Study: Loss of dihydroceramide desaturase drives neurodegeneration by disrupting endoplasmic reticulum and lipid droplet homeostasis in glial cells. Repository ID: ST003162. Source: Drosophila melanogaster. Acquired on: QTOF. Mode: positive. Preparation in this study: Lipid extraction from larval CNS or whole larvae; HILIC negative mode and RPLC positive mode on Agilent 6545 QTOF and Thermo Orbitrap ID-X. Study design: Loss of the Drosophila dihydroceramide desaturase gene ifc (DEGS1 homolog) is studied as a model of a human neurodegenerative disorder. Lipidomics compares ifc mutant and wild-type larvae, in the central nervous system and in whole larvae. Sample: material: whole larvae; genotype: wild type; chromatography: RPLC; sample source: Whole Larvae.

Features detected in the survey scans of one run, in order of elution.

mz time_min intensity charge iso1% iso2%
201.103 15.61 2.1e3 - - -
123.087 15.61 1.7e3 - - -
488.395 15.61 1.5e3 - - -
497.421 15.61 1.7e3 - - -
109.101 15.61 1.7e3 - - -
81.069 15.61 1.5e3 - - -
479.410 15.62 6.0e3 1 38 -
271.227 15.62 5.1e3 1 23 -
636.592 15.62 3.8e3 - - -
425.363 15.62 3.6e3 - - -
403.233 15.62 3.1e3 1 30 -
280.263 15.62 2.1e3 - - -
625.590 15.62 2.1e3 - - -
512.503 15.62 1.9e3 1 33 -
326.379 15.62 1.6e3 - - -
125.107 15.63 4.2e3 - - -
570.455 15.63 3.1e3 - - -
612.546 15.63 2.3e3 - - -
160.181 15.63 2.1e3 - - -
593.373 15.63 2.0e3 - - -
576.413 15.63 1.3e3 - - -
1027.814 15.64 7.0e3 1 62 27
419.316 15.64 6.3e3 1 34 -
681.494 15.64 6.2e3 1 44 11
773.533 15.64 6.0e3 1 43 -
582.509 15.64 5.5e3 1 39 17
139.123 15.64 2.9e3 - - -
301.238 15.64 2.5e3 - - -
288.290 15.64 1.8e3 - - -
569.493 15.64 1.6e3 - - -
104.107 15.64 1.5e3 - - -
599.389 15.65 9.0e3 1 40 13
795.514 15.65 8.1e3 1 45 15
209.190 15.65 4.5e3 - - -
296.259 15.65 2.8e3 1 28 -
597.527 15.65 2.6e3 - - -
391.284 15.65 2.4e3 1 28 -
111.091 15.65 2.2e3 - - -
598.538 15.65 2.0e3 - - -
1065.811 15.65 1.8e3 1 50 -
230.248 15.65 1.6e3 - - -
274.274 15.66 4.5e3 - - -
191.180 15.66 4.2e3 - - -
553.461 15.66 3.9e3 1 42 -
575.409 15.66 3.1e3 - - -
817.496 15.66 2.7e3 1 48 -
567.473 15.66 1.6e3 - - -
571.454 15.66 1.6e3 - - -
651.351 15.66 1.5e3 - - -
661.360 15.66 1.5e3 - - -
729.346 15.66 3.2e3 - - -
85.051 15.66 3.2e3 - - -
616.379 15.66 2.6e3 - - -
97.065 15.66 2.3e3 - - -
589.361 15.66 2.3e3 - - -
121.101 15.66 2.0e3 - - -
667.376 15.66 2.0e3 1 44 -
577.398 15.66 2.0e3 - - -
95.085 15.66 1.5e3 - - -
109.076 15.66 1.4e3 - - -
596.525 15.67 6.1e3 - - -
568.492 15.67 3.2e3 - - -
550.380 15.67 2.8e3 1 33 -
447.346 15.67 2.5e3 - - -
57.070 15.67 2.2e3 - - -
198.953 15.67 2.0e3 - - -
97.075 15.68 2.5e3 - - -
90.977 15.68 1.7e3 - - -
131.162 15.69 2.7e3 - - -
506.420 15.69 1.7e3 - - -
158.962 15.70 1.5e3 - - -
521.384 15.71 2.9e3 - - -
118.123 15.71 2.3e3 - - -
698.494 15.71 4.0e3 1 65 23
239.225 15.71 3.9e3 - - -
88.087 15.71 3.9e3 - - -
113.082 15.71 2.7e3 - - -
220.935 15.71 2.6e3 - - -
360.363 15.71 1.5e3 - - -
131.111 15.72 3.6e3 - - -
686.181 15.73 2.8e3 1 62 57
441.298 15.73 2.6e3 1 31 -
186.222 15.73 1.7e3 - - -
142.159 15.73 1.7e3 - - -
368.425 15.73 1.7e3 - - -
318.241 15.73 1.5e3 - - -
146.165 15.74 3.2e3 - - -
768.573 15.74 2.7e3 1 74 -
155.129 15.74 1.9e3 - - -
425.215 15.74 1.7e3 - - -
52.005 15.74 1.4e3 - - -
241.222 15.75 1.6e3 - - -
363.231 15.75 1.4e3 - - -
85.910 15.76 1.7e3 - - -
84.960 15.76 2.5e3 - - -
504.353 15.76 1.8e3 - - -
808.521 15.77 3.3e3 1 44 -
317.241 15.77 2.5e3 - - -
744.494 15.77 1.9e3 1 45 -
225.209 15.77 1.6e3 - - -
123.087 15.77 1.6e3 - - -
764.582 15.77 1.6e3 1 59 -
110.009 15.78 1.6e3 - - -
720.542 15.79 2.6e3 1 39 -
778.477 15.80 3.5e3 1 50 23
101.115 15.80 1.7e3 - - -
786.501 15.80 1.5e3 - - -
557.418 15.81 5.8e3 1 42 -
552.463 15.81 3.0e3 - - -
599.503 15.81 2.5e3 - - -
852.476 15.81 2.3e3 1 63 -
828.627 15.81 2.1e3 - - -
573.392 15.81 2.0e3 - - -
479.410 15.81 7.9e3 1 39 -
552.508 15.81 2.8e3 1 42 -
566.525 15.81 2.4e3 1 45 -
938.467 15.81 2.1e3 - - -
136.112 15.81 1.9e3 - - -
610.586 15.81 1.9e3 - - -
570.509 15.81 1.5e3 - - -
841.642 15.82 4.2e3 1 56 18
609.593 15.82 3.1e3 - - -
827.626 15.82 2.4e3 - - -
595.577 15.82 2.4e3 1 46 -
497.420 15.82 2.2e3 - - -
1026.867 15.82 2.0e3 1 78 36
138.092 15.82 2.0e3 - - -
600.515 15.82 1.9e3 - - -
960.450 15.82 1.4e3 - - -
982.431 15.82 1.4e3 - - -
546.427 15.83 3.7e3 1 40 -
587.389 15.83 2.1e3 1 42 -
920.461 15.83 1.5e3 1 49 -
662.608 15.83 1.4e3 - - -
479.438 15.84 4.1e3 1 45 -
598.540 15.84 3.6e3 1 49 -
1015.814 15.85 8.9e3 1 69 23
1210.812 15.85 7.4e3 1 80 39
1215.767 15.85 5.9e3 1 80 35
457.462 15.85 5.0e3 1 30 -
1237.823 15.85 1.8e3 1 87 44
1231.741 15.85 3.6e3 1 76 45
545.418 15.85 2.4e3 - - -
123.090 15.85 1.9e3 - - -
624.592 15.85 1.7e3 - - -
749.519 15.86 2.6e3 - - -
724.489 15.86 2.5e3 1 48 -
583.433 15.86 2.4e3 1 39 -
304.300 15.86 2.4e3 - - -
152.107 15.86 1.4e3 - - -
850.251 15.87 9.6e3 1 79 68
750.520 15.87 2.1e3 - - -
890.511 15.88 7.6e3 1 49 18
942.525 15.88 2.3e3 1 61 -
958.496 15.88 1.6e3 1 56 -
855.487 15.88 1.5e3 - - -
812.494 15.89 7.8e3 1 44 49
952.480 15.89 3.3e3 1 50 -
936.500 15.89 1.8e3 1 62 -
861.655 15.90 4.6e3 - - -
542.442 15.90 4.0e3 1 39 -
1124.295 15.90 1.8e3 2 112 -
854.008 15.90 1.5e3 - - -
1135.284 15.90 1.4e3 2 114 -
1501.059 15.90 1.4e3 2 143 -
1490.566 15.91 3.0e3 2 97 -
1472.068 15.92 3.7e3 1 89 46
1494.055 15.92 2.4e3 1 124 -
1151.294 15.92 2.3e3 2 105 -
385.755 15.92 2.2e3 - - -
1188.296 15.92 1.8e3 - - -
680.546 15.93 3.0e3 - - -
1144.810 15.93 2.8e3 - - -
1502.059 15.93 2.4e3 1 63 -
681.574 15.93 2.1e3 - - -
1554.569 15.93 1.8e3 - - -
1144.309 15.94 4.3e3 1 31 -
1111.320 15.94 2.0e3 - - -
1128.296 15.94 1.8e3 2 118 -
1475.084 15.95 8.5e3 2 177 -
800.529 15.95 2.6e3 - - -
816.505 15.95 2.4e3 - - -
1518.068 15.95 1.8e3 - - -
1208.791 15.95 1.6e3 2 76 -
751.528 15.95 3.6e3 2 94 -
763.025 15.95 1.9e3 - - -
785.521 15.95 1.7e3 1 70 -
1118.804 15.95 1.5e3 - - -
1109.317 15.96 7.5e3 2 136 -
184.073 15.96 7.5e3 - - -
1117.300 15.96 2.3e3 2 133 -
1515.561 15.96 1.9e3 1 89 95
1520.073 15.96 1.5e3 2 175 -
1483.572 15.97 2.0e3 2 98 -
1529.572 15.97 1.9e3 - - -
817.510 15.97 1.4e3 - - -
1219.281 15.98 1.9e3 - - -
1554.066 15.98 1.8e3 1 133 -
1494.569 15.98 1.5e3 - - -
1488.590 15.99 2.6e3 2 174 -
